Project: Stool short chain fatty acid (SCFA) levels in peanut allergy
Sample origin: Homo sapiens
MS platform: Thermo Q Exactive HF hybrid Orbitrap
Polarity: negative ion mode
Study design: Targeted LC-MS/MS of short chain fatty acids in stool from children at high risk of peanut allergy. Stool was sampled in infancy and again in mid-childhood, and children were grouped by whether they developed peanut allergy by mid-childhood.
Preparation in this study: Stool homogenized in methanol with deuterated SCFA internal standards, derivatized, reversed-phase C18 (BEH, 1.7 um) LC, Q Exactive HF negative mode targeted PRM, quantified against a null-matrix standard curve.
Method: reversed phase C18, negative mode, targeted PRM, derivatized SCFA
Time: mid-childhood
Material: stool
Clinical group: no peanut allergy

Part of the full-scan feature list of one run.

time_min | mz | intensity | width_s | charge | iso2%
8.00 | 159.1019 | 8.0e3 | 15 | - | -
8.00 | 207.8783 | 6.9e3 | 5 | - | -
8.00 | 338.1726 | 6.6e3 | 2 | - | -
8.00 | 234.7614 | 2.1e4 | 5 | - | -
8.00 | 213.8730 | 6.1e3 | 9 | - | -
8.00 | 158.0815 | 5.5e3 | 2 | - | -
8.00 | 299.0163 | 1.2e4 | 65 | - | -
8.00 | 287.9060 | 1.0e4 | 65 | - | -
8.00 | 154.8977 | 7.8e3 | 64 | - | -
8.01 | 204.9890 | 1.8e4 | 1 | - | -
8.01 | 325.1846 | 1.4e4 | 20 | - | -
8.01 | 297.0367 | 1.3e4 | 2 | - | -
8.01 | 174.9148 | 1.0e4 | 5 | - | -
8.01 | 256.9855 | 8.9e3 | 15 | - | -
8.01 | 371.0152 | 8.8e3 | 7 | - | -
8.02 | 206.9884 | 3.1e4 | 39 | - | -
8.02 | 261.0005 | 3.0e4 | 7 | - | -
8.02 | 166.0138 | 2.8e4 | 1 | - | -
8.02 | 212.9953 | 2.8e4 | 18 | - | -
8.02 | 237.0356 | 2.5e4 | 2 | - | -
8.02 | 214.9944 | 2.3e4 | 3 | - | -
8.02 | 187.0382 | 1.9e4 | 2 | - | -
8.02 | 239.0146 | 1.5e4 | 57 | - | -
8.02 | 329.8388 | 1.3e4 | 66 | - | -
8.02 | 341.0044 | 2.1e4 | 2 | - | -
8.02 | 381.0195 | 1.4e4 | 5 | - | -
8.03 | 198.9995 | 2.5e4 | 9 | - | -
8.03 | 209.9351 | 1.9e4 | 35 | - | -
8.04 | 325.0322 | 2.7e4 | 2 | - | -
8.05 | 452.9233 | 3.0e4 | 5 | - | -
8.05 | 196.9837 | 3.0e4 | 5 | - | -
8.05 | 315.0278 | 2.7e4 | 4 | - | -
8.05 | 176.8166 | 2.6e4 | 10 | - | -
8.05 | 485.1834 | 2.5e4 | 3 | - | -
8.05 | 263.1574 | 2.4e4 | 4 | - | -
8.05 | 399.0101 | 2.0e4 | 6 | - | -
8.06 | 286.9963 | 2.7e4 | 31 | - | -
8.06 | 199.8992 | 2.1e4 | 75 | - | -
8.08 | 226.0059 | 3.4e4 | 2 | - | -
8.08 | 223.0856 | 2.4e4 | 3 | - | -
